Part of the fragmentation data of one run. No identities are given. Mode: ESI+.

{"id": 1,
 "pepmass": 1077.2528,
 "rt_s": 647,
 "mass": [117.0923, 200.9527, 203.1242, 383.2682, 592.4204, 795.5353, 837.4509, 911.6642, 925.7715, 969.6652, 1048.2185, 1048.7220, 1052.7065, 1053.7172, 1073.2338, 1073.7556, 1074.2697, 1074.7449, 1075.2451, 1075.2877, 1075.7316, 1077.2478],
 "rel_int": [6, 4, 3, 4, 3, 4, 3, 5, 4, 4, 3, 4, 12, 6, 9, 16, 22, 12, 7, 6, 99, 100]}

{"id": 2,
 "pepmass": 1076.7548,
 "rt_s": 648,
 "mass": [87.0446, 99.0849, 131.0369, 145.0820, 157.1251, 186.1234, 206.1398, 244.1691, 487.3295, 505.3512, 538.9025, 561.3788, 705.3843, 719.4019, 748.5126, 765.4850, 793.5200, 795.5438, 796.5568, 849.3266, 853.6060, 912.6328, 970.6831, 1047.7284, 1048.2554, 1048.7389, 1053.2133, 1053.7146, 1054.7593, 1069.7261, 1073.2484, 1073.5002, 1073.7505, 1074.2681, 1074.7726, 1076.7415],
 "rel_int": [10, 2, 2, 3, 2, 2, 2, 2, 3, 2, 2, 2, 2, 2, 3, 3, 2, 3, 4, 2, 2, 2, 2, 3, 2, 3, 3, 3, 3, 2, 11, 3, 21, 15, 16, 100]}

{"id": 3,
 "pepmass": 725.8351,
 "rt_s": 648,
 "mass": [81.0313, 87.0447, 117.0903, 175.1333, 215.1446, 229.1430, 233.1763, 244.1662, 273.1861, 305.8787, 306.2091, 313.2043, 325.2209, 409.2748, 438.2867, 467.3104, 496.3332, 621.4225, 679.4532, 685.4360, 686.4384, 706.4828, 718.5079, 723.1660, 723.5045, 723.8438, 724.1805, 724.2458, 725.8334],
 "rel_int": [2, 4, 5, 2, 3, 2, 2, 2, 2, 2, 2, 1, 3, 2, 2, 2, 2, 1, 2, 12, 6, 2, 1, 5, 6, 8, 9, 3, 100]}

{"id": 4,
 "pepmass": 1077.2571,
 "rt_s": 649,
 "mass": [81.0700, 87.0423, 115.0754, 157.1203, 331.2101, 337.1047, 338.1086, 389.2536, 487.3315, 563.3791, 621.4304, 734.4861, 737.5001, 795.5629, 796.5391, 821.9021, 861.5995, 912.6491, 912.7420, 1025.2562, 1046.6824, 1048.2356, 1053.2303, 1054.2523, 1073.2463, 1073.4817, 1073.7626, 1074.1648, 1074.2679, 1074.7721, 1075.2856, 1075.4615, 1075.5276, 1075.6355, 1075.7324, 1077.2535],
 "rel_int": [3, 10, 5, 3, 4, 2, 2, 3, 3, 3, 2, 2, 3, 4, 2, 2, 3, 3, 2, 2, 3, 3, 4, 2, 6, 3, 5, 4, 23, 14, 6, 3, 3, 3, 64, 100]}

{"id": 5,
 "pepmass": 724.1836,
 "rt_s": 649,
 "mass": [87.0446, 99.0789, 175.1345, 186.1236, 233.1767, 267.1788, 325.2213, 409.2723, 438.2882, 447.2902, 467.3048, 525.3466, 554.3713, 563.3802, 621.4219, 680.4776, 685.4346, 686.4469, 724.1771],
 "rel_int": [23, 32, 31, 34, 25, 35, 41, 20, 35, 20, 20, 22, 31, 34, 33, 19, 100, 36, 80]}

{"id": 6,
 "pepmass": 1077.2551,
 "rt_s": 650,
 "mass": [87.0447, 117.0895, 157.0995, 200.1239, 233.1738, 258.1649, 330.2013, 337.1045, 447.3069, 447.8195, 632.9117, 679.4547, 738.5067, 795.5644, 853.5989, 878.0977, 911.6428, 953.6155, 969.6762, 970.7036, 972.9124, 997.6906, 1015.0453, 1023.9467, 1024.2122, 1053.2179, 1073.2452, 1073.7494, 1074.1334, 1074.2609, 1074.7668, 1075.2761, 1075.4430, 1075.6277, 1075.7256, 1077.2551],
 "rel_int": [7, 6, 2, 3, 2, 3, 2, 4, 3, 3, 3, 3, 3, 2, 2, 3, 4, 2, 2, 2, 2, 3, 2, 2, 2, 3, 5, 8, 3, 19, 13, 7, 3, 4, 32, 100]}

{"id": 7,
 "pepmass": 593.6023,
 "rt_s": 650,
 "mass": [90.9709, 97.1039, 184.9876, 226.9514, 269.2379, 278.9906, 282.2800, 309.3259, 310.3109, 311.2809, 311.3105, 312.3208, 313.0059, 327.3377, 328.3389, 337.0973, 363.1037, 417.2514, 420.5056, 425.0699, 516.8036, 526.9571, 547.3572, 589.9894, 590.0594, 590.4075, 590.5589, 590.7420, 591.3847, 591.4853, 591.5843, 593.6042],
 "rel_int": [4, 5, 4, 3, 3, 4, 5, 15, 100, 3, 15, 4, 4, 17, 5, 10, 4, 6, 4, 4, 4, 3, 4, 5, 5, 9, 5, 3, 5, 7, 7, 52]}

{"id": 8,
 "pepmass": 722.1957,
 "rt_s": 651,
 "mass": [81.0321, 87.0440, 99.0792, 117.0922, 175.1337, 186.1237, 215.1466, 233.1756, 247.8281, 273.1860, 302.2083, 305.8691, 344.9064, 371.2468, 389.2478, 409.2660, 429.2809, 438.2905, 447.2899, 467.3130, 467.8056, 496.3315, 505.3380, 525.3478, 621.4192, 679.4611, 680.4605, 685.4344, 719.4946, 719.9994],
 "rel_int": [39, 36, 33, 62, 45, 54, 31, 28, 41, 27, 27, 42, 25, 28, 42, 28, 26, 45, 34, 44, 37, 58, 36, 33, 30, 85, 30, 100, 30, 36]}

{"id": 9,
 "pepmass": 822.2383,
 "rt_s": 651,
 "mass": [87.0454, 258.1630, 267.1829, 295.8576, 315.1939, 319.2171, 331.2042, 332.9083, 360.2553, 429.2906, 525.3436, 587.5607, 615.5662, 685.4494, 726.1658, 759.1985, 786.5370, 791.5593, 797.1577, 802.1985, 802.8738, 806.8924, 812.9401, 815.6106, 818.6010, 819.1993, 819.2692, 819.9135, 820.2365, 820.5749, 822.2351],
 "rel_int": [14, 9, 6, 9, 7, 8, 7, 8, 6, 7, 9, 7, 9, 13, 10, 6, 13, 9, 7, 11, 13, 8, 7, 7, 10, 8, 12, 17, 36, 74, 100]}

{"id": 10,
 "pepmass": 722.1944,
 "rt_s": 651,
 "mass": [81.0322, 87.0442, 99.0814, 117.0908, 175.1321, 186.1268, 233.1765, 244.1657, 247.8306, 267.1759, 273.1885, 305.8730, 325.2200, 389.2488, 409.2724, 409.7734, 438.2882, 438.7861, 447.2975, 467.3104, 496.3315, 505.3344, 525.3483, 554.8696, 563.3774, 583.3942, 612.4198, 621.4224, 679.4719, 685.4270],
 "rel_int": [80, 78, 69, 88, 47, 59, 46, 46, 50, 90, 44, 99, 65, 70, 85, 47, 100, 47, 90, 90, 66, 81, 75, 47, 65, 59, 48, 51, 45, 75]}

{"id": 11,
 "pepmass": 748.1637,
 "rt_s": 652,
 "mass": [206.1379, 223.1152, 226.9494, 337.1037, 351.2236, 365.1371, 414.9923, 429.2750, 530.5817, 613.4153, 615.5749, 616.5991, 706.1601, 721.2890, 721.4842, 723.7375, 725.1653, 725.4969, 725.6120, 725.8372, 726.1674, 726.5079, 726.5641, 726.8358, 727.1703, 732.6924, 743.0507, 744.1791, 744.5070, 744.8386, 745.1726, 745.3694, 745.5231, 745.6525, 746.1924, 746.5049],
 "rel_int": [7, 5, 8, 5, 5, 6, 7, 8, 6, 6, 14, 5, 7, 5, 5, 10, 5, 65, 5, 100, 88, 23, 5, 13, 8, 5, 6, 8, 26, 41, 30, 6, 12, 5, 10, 5]}

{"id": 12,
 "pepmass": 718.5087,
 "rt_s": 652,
 "mass": [87.0445, 99.0810, 101.0948, 108.0881, 115.0754, 117.0910, 157.1043, 175.1323, 186.1270, 195.1464, 215.1459, 233.1754, 244.1638, 247.8305, 248.1714, 267.1749, 273.1928, 302.2071, 305.8752, 325.2163, 331.2217, 342.9201, 380.2479, 389.2514, 409.2701, 438.2900, 467.3155, 496.3320, 496.8325, 505.3356, 525.8629, 545.3706, 554.3730, 563.3792, 621.4115, 679.4561],
 "rel_int": [57, 55, 52, 38, 49, 89, 30, 56, 100, 57, 89, 71, 79, 81, 38, 50, 59, 32, 36, 33, 35, 39, 46, 74, 49, 46, 77, 37, 30, 55, 28, 32, 41, 49, 41, 45]}

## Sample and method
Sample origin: Homo sapiens
Acquired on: maXis
Preparation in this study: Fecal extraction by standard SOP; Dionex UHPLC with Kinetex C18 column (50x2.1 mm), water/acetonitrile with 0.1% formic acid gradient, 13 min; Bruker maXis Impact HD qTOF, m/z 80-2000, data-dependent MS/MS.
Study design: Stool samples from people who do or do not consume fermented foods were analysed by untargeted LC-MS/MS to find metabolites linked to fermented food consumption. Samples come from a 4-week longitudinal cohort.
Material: feces
Dataset: Danone fermentation study
